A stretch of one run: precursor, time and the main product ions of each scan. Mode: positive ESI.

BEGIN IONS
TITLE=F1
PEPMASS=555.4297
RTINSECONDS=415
89.0585 2
133.0846 3
255.2320 100
256.2352 15
537.3995 16
538.4024 6
555.4306 7
END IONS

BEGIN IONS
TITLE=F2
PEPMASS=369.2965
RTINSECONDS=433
101.0535 8
123.1095 7
191.1401 8
215.1222 8
233.1832 8
306.8109 5
308.2972 6
352.0789 6
369.2997 100
END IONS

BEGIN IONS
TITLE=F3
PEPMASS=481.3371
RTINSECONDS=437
81.0659 3
89.0580 27
117.0886 2
124.0814 3
133.0837 27
177.1111 17
199.1247 3
221.1376 2
265.1662 4
283.2642 100
284.2675 16
285.2689 6
397.2353 2
479.3358 13
END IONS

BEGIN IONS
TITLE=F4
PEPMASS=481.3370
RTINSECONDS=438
87.0415 2
89.0582 21
95.0826 3
133.0844 20
155.0983 3
177.1112 11
221.1404 4
239.2366 3
283.2626 100
284.2658 22
285.2614 3
END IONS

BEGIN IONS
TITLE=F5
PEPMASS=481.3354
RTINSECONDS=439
87.0423 2
89.0577 21
102.0670 3
133.0844 24
155.0997 3
175.0961 2
177.1116 18
199.1263 2
221.1401 6
239.2365 3
265.1665 2
283.2628 100
284.2657 20
END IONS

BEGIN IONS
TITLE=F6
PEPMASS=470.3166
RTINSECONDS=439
81.0681 2
83.0834 2
85.0995 4
89.0566 10
95.0845 2
123.1168 3
133.0853 7
166.0918 3
177.1118 3
239.2361 9
283.2632 100
284.2669 24
285.2687 3
470.3129 5
END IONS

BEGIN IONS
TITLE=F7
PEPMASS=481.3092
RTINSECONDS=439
87.0419 4
89.0582 14
124.0810 2
133.0846 20
155.0973 3
171.1376 2
175.0955 2
177.1109 10
221.1385 3
239.2375 4
283.2633 73
284.2665 17
285.2720 2
481.3069 100
END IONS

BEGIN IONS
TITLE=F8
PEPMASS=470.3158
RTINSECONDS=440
81.0683 3
89.0581 8
95.0827 3
133.0852 5
188.1028 3
232.1303 3
239.2372 6
240.2371 2
254.1443 3
283.2636 100
284.2678 17
285.2679 3
333.1824 3
470.3174 4
END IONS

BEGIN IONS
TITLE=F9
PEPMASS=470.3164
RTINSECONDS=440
83.0830 3
85.0994 4
89.0588 7
95.0836 3
123.1150 2
133.0853 7
144.0745 2
177.1114 3
188.1055 3
232.1298 2
239.2363 6
283.2630 100
284.2661 16
470.3152 3
END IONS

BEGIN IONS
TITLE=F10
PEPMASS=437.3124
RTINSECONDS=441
81.0672 4
85.0994 4
89.0584 24
95.0840 3
98.9823 9
133.0853 32
155.0994 3
175.0988 3
177.1121 17
221.1383 7
239.2340 5
283.2626 100
284.2649 21
309.1929 4
END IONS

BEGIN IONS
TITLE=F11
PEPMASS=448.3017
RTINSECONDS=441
85.0995 3
89.0590 6
95.0855 5
98.9816 4
99.1151 3
111.1175 4
133.0872 3
171.1357 6
183.1699 4
239.2351 6
255.2331 5
281.1624 3
283.2627 100
284.2695 12
END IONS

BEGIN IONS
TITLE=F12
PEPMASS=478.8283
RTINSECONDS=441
87.0428 6
89.0579 31
102.0658 7
133.0863 14
157.1199 5
177.1152 9
199.1692 4
210.1282 4
239.2353 12
255.2337 29
276.9427 5
283.2629 100
284.2646 21
316.2179 4
END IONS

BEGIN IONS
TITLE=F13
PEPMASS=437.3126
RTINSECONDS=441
87.0419 3
89.0579 20
98.9828 8
131.0711 3
133.0846 26
134.0894 3
155.0982 3
177.1116 15
221.1384 3
239.2389 7
265.1628 4
283.2630 100
284.2676 22
309.1878 3
END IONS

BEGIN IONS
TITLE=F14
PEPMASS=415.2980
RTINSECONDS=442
81.0675 5
83.0835 4
85.0981 6
89.0592 41
109.0999 9
124.0837 5
133.0842 42
155.1015 8
177.1111 23
221.1400 4
239.2399 10
283.2608 100
284.2690 14
295.2630 5
END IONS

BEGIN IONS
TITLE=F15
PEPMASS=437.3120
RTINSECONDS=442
83.0811 5
85.0979 4
87.0417 5
89.0576 36
98.9831 17
123.1163 4
133.0859 42
155.0995 5
177.1109 19
221.1382 6
239.2370 7
283.2618 100
284.2679 25
434.7703 5
END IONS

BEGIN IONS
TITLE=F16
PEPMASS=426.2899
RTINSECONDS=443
85.0979 11
87.0422 7
95.0841 9
144.0753 8
188.1068 5
239.2362 22
240.2449 6
241.2543 6
283.2644 100
284.2679 19
285.2783 8
287.2703 6
313.6675 5
358.9646 6
END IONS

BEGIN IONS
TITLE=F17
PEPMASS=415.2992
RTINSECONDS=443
87.0418 6
89.0586 44
95.0837 7
109.0999 5
133.0845 38
151.1493 5
177.1108 36
178.1158 6
221.1331 8
239.2396 15
283.2625 100
284.2686 24
355.2761 6
412.7548 6
END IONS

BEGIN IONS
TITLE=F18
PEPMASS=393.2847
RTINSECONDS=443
87.0440 11
88.0288 6
89.0556 26
95.0838 7
133.0845 24
137.0554 6
138.0531 7
138.9856 5
177.1114 36
203.1728 6
239.2335 8
283.2639 100
284.2640 33
353.2221 5
END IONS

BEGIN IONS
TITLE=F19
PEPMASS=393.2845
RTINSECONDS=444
80.0514 10
81.0685 6
83.0854 6
85.0998 7
89.0579 50
95.0829 8
97.0967 7
133.0856 44
134.0907 9
177.1107 26
239.2374 23
283.2632 100
284.2682 20
390.7575 8
END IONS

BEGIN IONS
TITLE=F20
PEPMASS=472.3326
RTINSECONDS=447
89.0579 33
95.0855 6
133.0855 32
177.1092 11
184.1128 7
207.1237 5
237.1533 6
239.2011 6
265.2501 15
283.2608 6
309.2785 100
310.2836 25
469.3145 27
470.3169 19
END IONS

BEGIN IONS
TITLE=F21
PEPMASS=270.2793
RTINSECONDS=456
85.0996 2
270.2789 100
END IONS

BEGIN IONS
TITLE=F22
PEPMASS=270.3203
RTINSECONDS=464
83.0836 100
85.1022 90
127.1458 76
186.1335 90
END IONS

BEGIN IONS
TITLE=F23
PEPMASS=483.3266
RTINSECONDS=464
85.0971 5
117.0887 9
125.1312 5
137.1313 5
177.1643 6
215.1894 5
299.2682 5
333.7439 6
361.2971 7
393.2349 5
441.2181 5
481.3485 100
481.5522 11
483.3281 70
END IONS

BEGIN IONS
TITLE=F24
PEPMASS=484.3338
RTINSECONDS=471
81.0669 8
131.9903 9
139.8758 9
144.0722 12
171.1392 14
175.1311 10
227.2061 9
245.0948 8
267.2812 12
310.2809 9
311.2928 100
312.2964 47
421.2384 7
482.3518 10
END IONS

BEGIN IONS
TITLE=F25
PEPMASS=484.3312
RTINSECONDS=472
83.0843 3
89.0615 4
109.1011 3
133.0872 6
166.0926 5
188.1069 3
232.1246 3
249.2626 3
267.2731 5
268.2690 4
311.2941 100
312.2970 15
313.3025 5
351.1996 4
END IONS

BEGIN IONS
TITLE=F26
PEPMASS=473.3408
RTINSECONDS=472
87.0413 6
89.0584 26
95.0853 3
98.9814 3
133.0843 22
155.0987 3
171.1359 5
177.1124 13
221.1384 6
267.2681 3
311.2939 100
312.2962 23
313.3023 3
471.3322 4
END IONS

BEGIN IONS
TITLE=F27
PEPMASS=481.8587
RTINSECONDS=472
81.0676 5
83.0877 3
87.0410 4
89.0580 7
95.0827 5
133.0857 5
151.1501 3
177.1106 3
221.1404 5
267.2710 12
311.2933 100
312.2968 19
343.2502 3
480.3473 3
END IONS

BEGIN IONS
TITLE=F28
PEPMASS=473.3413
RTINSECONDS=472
80.0521 2
87.0420 2
89.0580 28
95.0832 2
133.0858 19
134.0878 2
155.0996 3
177.1124 13
221.1383 2
265.1694 2
267.2695 4
311.2950 100
312.2962 19
313.3031 3
END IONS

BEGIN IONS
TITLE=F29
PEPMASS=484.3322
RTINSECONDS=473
81.0713 2
85.0989 3
87.0429 3
89.0582 7
95.0830 5
133.0871 5
166.0894 3
177.1127 5
188.1028 4
221.1349 3
267.2673 5
311.2948 100
312.2984 18
313.3013 3
END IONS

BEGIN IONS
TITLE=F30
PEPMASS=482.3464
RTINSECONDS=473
85.0986 4
89.0582 6
95.0856 3
133.0868 8
166.0883 6
177.1181 3
188.1017 5
267.2737 4
311.2508 4
311.2942 100
312.2981 22
313.3026 3
321.2331 3
343.2424 3
END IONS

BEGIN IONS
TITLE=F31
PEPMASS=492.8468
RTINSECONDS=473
89.0580 21
102.0655 3
133.0846 18
177.1122 8
199.1277 3
221.1397 3
265.1702 2
267.2639 4
311.2943 100
312.2985 23
313.3033 4
END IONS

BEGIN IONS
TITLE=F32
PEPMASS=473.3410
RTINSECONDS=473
87.0426 4
89.0579 25
95.0839 3
133.0854 23
134.0866 2
177.1122 15
221.1365 4
267.2657 4
311.2948 100
312.2982 28
353.2183 2
END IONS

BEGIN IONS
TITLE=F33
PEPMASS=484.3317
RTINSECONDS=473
85.1002 4
89.0588 8
97.0983 3
109.0988 3
133.0844 6
166.0905 4
177.1098 4
188.1030 6
221.1352 3
267.2686 6
311.2946 100
312.2974 19
351.2009 4
377.2186 3
END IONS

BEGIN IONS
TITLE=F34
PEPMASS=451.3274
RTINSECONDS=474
87.0418 5
89.0578 23
133.0849 31
134.0865 4
155.0990 2
177.1120 16
221.1363 6
228.2033 2
267.2633 3
309.1906 2
311.2942 100
312.2972 22
END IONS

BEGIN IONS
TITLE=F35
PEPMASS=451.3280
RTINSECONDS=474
87.0432 5
89.0580 27
99.1160 3
133.0850 34
146.0943 3
155.1022 6
177.1128 16
221.1373 4
265.1650 5
267.2662 7
309.1871 3
311.2931 100
312.3001 23
313.3103 2
END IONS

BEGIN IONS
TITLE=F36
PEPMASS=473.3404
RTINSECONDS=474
87.0425 3
89.0582 17
95.0856 2
102.0662 4
133.0861 26
177.1113 19
199.1256 4
221.1403 5
267.2689 3
309.1909 3
311.2952 100
312.2974 26
END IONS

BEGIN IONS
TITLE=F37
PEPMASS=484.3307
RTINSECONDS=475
89.0540 4
95.0850 6
117.0880 8
121.0986 4
133.0855 17
166.0950 6
188.1046 8
227.2061 7
267.2625 4
311.2456 5
311.2958 100
312.2952 19
463.2539 6
481.3544 5
END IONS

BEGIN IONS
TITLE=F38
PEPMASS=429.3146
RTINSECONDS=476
81.0679 7
85.1015 5
89.0580 19
95.0849 6
109.0992 7
133.0858 28
221.1371 6
265.1648 5
267.2680 7
296.1868 5
311.2395 5
311.2936 100
312.2972 24
313.2960 5
END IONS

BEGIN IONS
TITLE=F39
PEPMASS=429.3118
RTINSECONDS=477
87.0397 8
89.0575 37
111.1170 8
133.0616 9
133.0857 26
149.0737 11
219.1185 10
261.9214 11
267.2623 11
268.2703 12
311.2941 100
312.2965 24
327.1942 9
427.2718 9
END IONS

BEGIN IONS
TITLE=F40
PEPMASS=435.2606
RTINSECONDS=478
98.9837 100
116.9920 6
169.2007 11
194.9986 6
218.0932 7
244.0431 8
283.2604 10
311.2893 6
312.2977 14
313.3167 14
345.6869 8
383.1356 9
409.7467 16
435.2668 17
END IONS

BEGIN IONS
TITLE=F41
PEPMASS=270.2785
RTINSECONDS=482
85.1003 21
270.2803 100
END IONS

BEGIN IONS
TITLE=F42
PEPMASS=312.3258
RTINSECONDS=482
88.0754 11
312.3256 100
END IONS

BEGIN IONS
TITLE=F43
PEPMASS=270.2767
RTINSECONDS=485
98.9838 3
100.9363 4
151.1548 4
158.1556 3
164.8557 5
182.1456 3
227.1896 3
235.9261 6
251.2864 4
253.2655 4
268.2681 3
270.2791 100
END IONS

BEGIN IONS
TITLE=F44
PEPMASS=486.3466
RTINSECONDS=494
81.0671 8
89.0567 27
117.0885 22
133.0870 28
155.0988 8
177.1157 23
183.2069 8
199.1690 34
200.1693 7
219.1224 9
227.2001 100
338.3434 7
483.3701 26
484.3707 15
END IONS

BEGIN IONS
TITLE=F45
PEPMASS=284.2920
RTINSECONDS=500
84.0824 4
89.0576 2
95.0822 3
97.0998 6
197.0224 3
221.0155 3
232.9049 4
242.2846 10
242.8796 2
247.2492 3
269.2589 2
282.2787 5
284.2935 100
END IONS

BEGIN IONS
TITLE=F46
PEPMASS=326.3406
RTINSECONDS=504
84.0779 4
125.0604 4
139.1140 5
148.9599 3
149.1289 3
161.1893 3
221.1305 4
229.0858 4
283.1780 4
284.2947 40
285.2956 15
324.6795 3
326.3435 100
END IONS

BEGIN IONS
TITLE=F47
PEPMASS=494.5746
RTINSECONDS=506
97.0967 8
98.9837 28
100.0795 9
133.0901 11
201.7965 9
228.0942 11
270.3185 8
326.2938 8
381.1622 8
419.8537 11
426.0582 11
433.3564 14
457.3520 10
494.5681 100
END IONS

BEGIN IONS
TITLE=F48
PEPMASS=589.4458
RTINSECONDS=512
89.0583 6
99.0793 5
115.1084 5
117.0892 20
133.0846 12
175.1305 7
199.1644 4
227.2009 100
228.2022 17
255.2318 13
291.2136 4
311.2905 5
315.2514 4
587.4038 4
END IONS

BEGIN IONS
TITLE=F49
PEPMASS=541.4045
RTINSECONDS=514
81.0300 9
87.0423 29
99.0783 10
117.0889 43
133.0834 14
174.1093 11
175.1320 11
227.1968 79
228.2063 13
233.1712 13
254.0442 10
283.2892 19
538.5286 16
541.4106 100
END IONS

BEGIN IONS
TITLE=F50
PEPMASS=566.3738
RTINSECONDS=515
117.0970 6
133.0960 3
175.1449 5
183.1708 6
199.1758 5
227.2010 54
228.1947 4
255.2299 5
282.2802 10
283.2616 8
299.3018 7
310.3065 6
311.2885 6
566.3764 100
END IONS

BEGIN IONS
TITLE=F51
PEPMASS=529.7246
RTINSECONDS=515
99.0796 8
108.0823 16
115.0735 8
117.0889 100
175.1075 6
175.1331 84
204.1568 11
227.1945 7
233.1752 52
234.1737 7
264.2511 6
291.2150 21
425.3023 8
527.3867 20
END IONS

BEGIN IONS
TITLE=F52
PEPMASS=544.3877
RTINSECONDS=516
85.1032 3
89.0597 4
117.0891 4
133.0888 5
177.1090 7
183.1711 7
199.1673 10
210.1203 3
227.2007 100
228.2033 17
229.2014 4
255.2351 9
287.9412 3
541.5344 3
END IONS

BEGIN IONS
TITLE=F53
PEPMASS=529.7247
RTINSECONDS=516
101.0953 8
108.0841 8
115.0739 19
117.0893 100
135.1018 14
137.1051 9
146.1113 9
157.1207 9
175.1323 70
195.1169 7
204.1533 14
227.2038 13
233.1762 17
311.2929 8
END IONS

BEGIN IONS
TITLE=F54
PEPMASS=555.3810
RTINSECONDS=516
83.0850 8
89.0557 5
199.1700 10
227.2003 100
228.2030 15
255.2340 8
256.2355 4
280.2478 4
283.2900 4
297.2610 5
429.2825 5
537.3972 4
539.3511 4
552.5172 4
END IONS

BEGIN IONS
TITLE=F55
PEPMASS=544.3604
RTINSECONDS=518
89.0592 6
117.0888 9
157.1056 7
171.1344 9
199.1701 5
227.1974 9
228.2010 9
243.1514 5
255.2279 9
283.2580 8
448.0291 4
487.3402 5
542.3654 5
544.3588 100
END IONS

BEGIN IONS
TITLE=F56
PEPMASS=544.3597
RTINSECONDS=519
123.1115 5
129.0873 6
171.1313 14
173.1208 5
175.1324 10
199.1675 9
227.1990 23
283.2605 9
345.2278 6
349.3491 5
361.3437 4
541.3679 7
542.4145 8
544.3627 100
END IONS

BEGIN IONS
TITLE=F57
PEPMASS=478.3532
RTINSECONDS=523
87.0413 10
98.9810 87
133.0655 8
133.0840 19
137.1371 11
161.1203 10
177.1057 15
227.2007 100
229.9746 9
256.3032 9
359.2736 8
419.2265 10
434.3539 10
475.3013 10
END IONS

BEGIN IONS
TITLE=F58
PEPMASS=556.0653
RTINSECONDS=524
87.0414 6
111.1135 8
117.0892 29
118.0938 5
159.1360 6
175.1313 19
176.1348 6
215.1416 11
227.2014 12
233.1708 19
302.2043 6
373.3821 8
553.4081 100
554.4106 41
END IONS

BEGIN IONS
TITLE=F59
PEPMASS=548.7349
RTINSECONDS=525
99.0773 13
108.0825 14
117.0884 100
118.0923 19
133.0873 9
146.1147 26
171.1391 9
175.1316 67
195.1496 9
204.1536 11
233.1738 25
234.1790 21
296.2633 11
311.2957 13
END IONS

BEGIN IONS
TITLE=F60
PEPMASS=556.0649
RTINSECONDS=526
117.0896 70
118.0942 8
175.1331 41
186.1244 16
215.1430 29
228.2050 7
233.1768 20
234.1690 10
273.1868 7
291.2079 11
302.2084 13
371.2349 8
553.4055 100
554.4084 40
END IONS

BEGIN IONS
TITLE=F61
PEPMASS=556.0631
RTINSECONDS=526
81.0299 28
115.0746 11
117.0890 100
124.0868 21
146.1102 14
175.1297 48
196.1418 13
215.1428 20
227.2037 29
233.1761 44
244.1680 18
448.3087 13
553.4077 45
554.4203 35
END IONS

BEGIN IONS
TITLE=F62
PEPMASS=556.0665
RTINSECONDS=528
81.0305 28
87.0404 22
101.0963 14
108.0842 16
115.0735 17
117.0918 100
137.1044 15
175.1312 70
186.1234 57
215.1451 42
227.1978 17
233.1732 34
291.2155 13
554.4213 18
END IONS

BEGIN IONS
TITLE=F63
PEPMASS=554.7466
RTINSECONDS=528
81.0284 14
108.0832 19
115.0744 24
117.0905 85
157.1023 20
175.1311 100
186.1225 21
187.1307 14
215.1460 28
227.2022 25
262.1973 15
343.2172 14
389.2697 14
503.3175 14
END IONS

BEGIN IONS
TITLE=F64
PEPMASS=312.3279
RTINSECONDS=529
100.0736 57
153.0859 66
155.1429 98
184.1060 34
187.2370 51
239.1524 38
250.2518 57
257.2568 40
270.2717 100
283.2494 55
290.8971 43
293.2889 38
295.2276 57
310.2940 64
END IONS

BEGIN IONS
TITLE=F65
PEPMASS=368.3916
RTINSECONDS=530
81.0679 8
85.0994 5
87.0402 8
121.1020 6
172.1705 5
177.1577 6
183.1866 7
194.1503 6
247.2397 5
257.2646 6
309.2955 6
355.0691 5
366.3365 6
368.3907 100
END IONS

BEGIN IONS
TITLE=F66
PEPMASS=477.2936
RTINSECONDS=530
98.9832 100
267.1727 15
268.1765 3
365.1642 3
421.2175 2
435.3639 28
436.3633 6
END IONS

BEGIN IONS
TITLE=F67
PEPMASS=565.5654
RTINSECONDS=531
117.0904 31
204.1587 10
227.1978 13
244.1639 11
281.2959 10
282.2804 100
283.2824 30
299.3019 27
309.3341 12
310.3099 92
311.3143 24
327.3341 23
342.7070 11
565.5729 83
END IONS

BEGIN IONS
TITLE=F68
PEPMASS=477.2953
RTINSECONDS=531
98.9826 100
100.9860 2
147.1130 2
253.0439 3
267.1754 16
365.1677 6
435.3595 21
436.3512 6
END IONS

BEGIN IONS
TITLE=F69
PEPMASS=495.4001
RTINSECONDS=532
87.0424 6
88.0455 8
98.9827 100
137.0077 6
159.0826 6
171.1446 6
195.1159 9
245.2959 7
255.2341 5
267.1698 15
283.1738 14
351.1829 5
435.3514 15
451.3407 7
END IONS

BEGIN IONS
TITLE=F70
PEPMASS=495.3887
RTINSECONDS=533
98.9820 100
116.9938 12
157.1264 12
267.0949 7
267.1706 19
268.1732 7
311.1713 5
313.1648 5
336.7845 5
368.3315 8
435.3556 22
436.3648 10
457.3325 8
493.5304 6
END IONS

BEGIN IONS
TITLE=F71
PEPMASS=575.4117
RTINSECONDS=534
81.0292 33
117.0894 100
146.1084 11
157.1251 15
175.1304 56
186.1266 33
204.1530 15
215.1446 28
227.2003 12
233.1706 37
273.1888 11
291.2145 12
292.2234 16
573.3563 16
END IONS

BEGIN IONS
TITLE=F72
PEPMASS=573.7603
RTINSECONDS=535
81.0287 17
101.0951 13
108.0838 28
116.1161 10
117.0901 100
118.0940 12
166.0483 11
175.1310 58
186.1227 24
215.1382 18
233.1769 16
262.1960 13
292.2288 10
465.3414 15
END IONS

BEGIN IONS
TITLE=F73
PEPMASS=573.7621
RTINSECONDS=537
81.0284 29
99.0807 14
101.0957 17
115.0742 22
117.0893 100
146.1125 18
175.1332 76
176.1383 11
186.1222 32
215.1454 30
233.1764 34
244.1652 24
292.2221 11
505.3377 13
END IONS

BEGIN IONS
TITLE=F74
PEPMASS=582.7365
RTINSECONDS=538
81.0254 22
89.0580 22
99.0800 23
117.0907 88
175.1315 33
186.1261 55
227.2009 71
228.2045 28
255.2311 100
273.1819 17
282.2809 38
308.2959 25
371.2403 15
580.2460 23
END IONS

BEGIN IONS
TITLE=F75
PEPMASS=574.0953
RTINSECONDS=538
87.0418 12
117.0900 100
137.1083 12
146.1106 11
175.1327 68
177.1110 10
186.1242 68
215.1459 23
233.1744 67
244.1654 26
291.2214 14
314.2012 10
331.2105 13
571.4095 18
END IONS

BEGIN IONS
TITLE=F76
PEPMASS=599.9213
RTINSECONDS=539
87.0428 47
89.0566 59
123.1164 26
145.0901 23
155.0973 28
211.0018 25
221.8869 23
227.1987 100
228.2012 27
255.2354 97
283.2654 38
527.8279 23
597.4417 25
599.9269 59
END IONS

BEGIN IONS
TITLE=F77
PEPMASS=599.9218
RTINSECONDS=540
88.0483 27
123.0935 25
133.0872 23
175.1328 82
189.1381 26
199.1707 29
227.2026 100
237.2570 23
255.2282 82
283.2700 36
313.1949 27
372.2450 24
598.3917 27
599.9198 54
END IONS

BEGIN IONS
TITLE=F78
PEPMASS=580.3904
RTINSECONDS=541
117.0890 21
175.1321 13
227.1990 24
244.1703 8
255.2285 28
282.2812 8
302.2111 8
310.3119 9
341.3165 6
351.2299 8
379.2067 6
535.5237 8
578.3542 6
580.3932 100
END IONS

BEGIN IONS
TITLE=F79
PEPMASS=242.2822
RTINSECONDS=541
85.0984 11
97.0977 3
114.1347 3
125.0965 2
128.1534 2
179.1766 2
183.1130 3
228.0965 2
232.8912 2
242.2841 100
END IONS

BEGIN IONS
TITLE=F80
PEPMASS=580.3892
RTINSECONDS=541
81.0296 8
117.0868 9
175.1328 10
186.1215 9
215.1475 12
227.2011 10
255.2287 13
282.2782 20
283.2643 11
302.2055 9
563.5540 7
577.9247 10
578.4139 12
580.3854 100
END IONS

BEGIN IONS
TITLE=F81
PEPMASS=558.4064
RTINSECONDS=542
84.0421 27
117.0709 16
117.0883 21
124.0847 38
133.0873 36
175.1328 28
177.1120 17
185.1175 15
199.1762 17
227.1996 86
255.2342 100
291.2116 15
555.4653 15
556.3935 15
END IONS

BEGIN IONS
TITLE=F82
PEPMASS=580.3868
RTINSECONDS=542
117.0902 7
205.1117 5
215.1422 6
227.2032 7
239.2365 4
255.2299 10
282.2774 4
311.3042 4
380.2503 8
535.5175 4
573.9871 4
577.9078 8
578.4208 11
580.3872 100
END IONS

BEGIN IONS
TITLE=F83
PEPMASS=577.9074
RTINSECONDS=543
81.0293 35
99.0808 46
101.0924 75
117.0905 89
157.1045 40
157.1207 67
175.1325 60
227.2027 57
233.1729 63
243.1521 33
255.2330 100
282.2831 61
575.3994 50
576.3866 44
END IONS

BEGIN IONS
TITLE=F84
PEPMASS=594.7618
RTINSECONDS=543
81.0318 25
87.0427 27
101.0946 16
117.0904 100
146.1129 16
175.1310 46
186.1254 50
204.1532 14
215.1441 31
233.1728 46
309.3282 26
310.3115 23
311.2899 24
327.3320 14
END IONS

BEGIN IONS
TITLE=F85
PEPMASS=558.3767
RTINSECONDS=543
124.0874 22
127.0769 7
190.9026 7
199.1708 8
220.9009 8
227.1970 18
228.2086 13
233.1785 9
255.2323 19
295.2435 8
323.1888 9
335.1401 9
503.3361 13
558.3748 100
END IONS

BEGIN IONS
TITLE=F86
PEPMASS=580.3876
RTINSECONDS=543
117.0896 51
198.9077 26
215.1422 28
243.0349 17
255.1598 19
282.2824 19
295.2740 17
302.2082 17
311.2839 20
323.3029 21
377.4413 19
379.7359 18
578.4145 19
580.3868 100
END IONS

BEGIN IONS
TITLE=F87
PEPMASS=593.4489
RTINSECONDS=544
87.0453 21
117.0905 100
175.1293 24
186.1282 24
204.1543 31
233.1797 29
244.1688 45
251.1863 16
273.1877 26
283.2636 21
310.3092 31
311.3213 34
355.0732 18
591.3933 16
END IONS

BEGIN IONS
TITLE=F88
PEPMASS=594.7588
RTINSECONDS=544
81.0285 33
87.0424 12
101.0962 19
108.0846 14
117.0898 100
118.0941 13
175.1330 55
186.1223 62
215.1477 56
233.1776 47
283.2593 14
302.2086 17
310.3113 36
487.3328 18
END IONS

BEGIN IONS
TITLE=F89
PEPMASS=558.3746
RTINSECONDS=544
83.0843 7
87.0443 13
124.0855 32
159.1139 12
199.1725 10
227.2049 27
256.2394 15
261.8385 8
267.1670 11
283.2592 11
309.0533 8
504.0353 9
556.5287 9
558.3800 100
END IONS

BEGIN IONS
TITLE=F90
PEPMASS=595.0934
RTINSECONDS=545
87.0424 16
99.0803 10
108.0858 16
115.0733 17
117.0899 100
175.1331 54
186.1235 37
215.1451 29
233.1766 25
244.1673 11
273.1896 13
291.2143 15
310.3095 19
311.2902 14
END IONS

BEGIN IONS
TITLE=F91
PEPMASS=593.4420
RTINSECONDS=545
87.0424 29
117.0890 100
146.1098 11
159.1412 11
175.1316 72
186.1251 37
215.1441 48
233.1743 63
244.1586 20
274.3042 13
310.3112 45
311.2943 32
327.3369 19
540.5883 11
END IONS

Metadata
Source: Homo sapiens
Acquired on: maXis
Study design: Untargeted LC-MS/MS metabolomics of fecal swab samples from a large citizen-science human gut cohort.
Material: feces
Extract: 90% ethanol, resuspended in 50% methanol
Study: AmericanGut3K dataset
Tags: Fecal
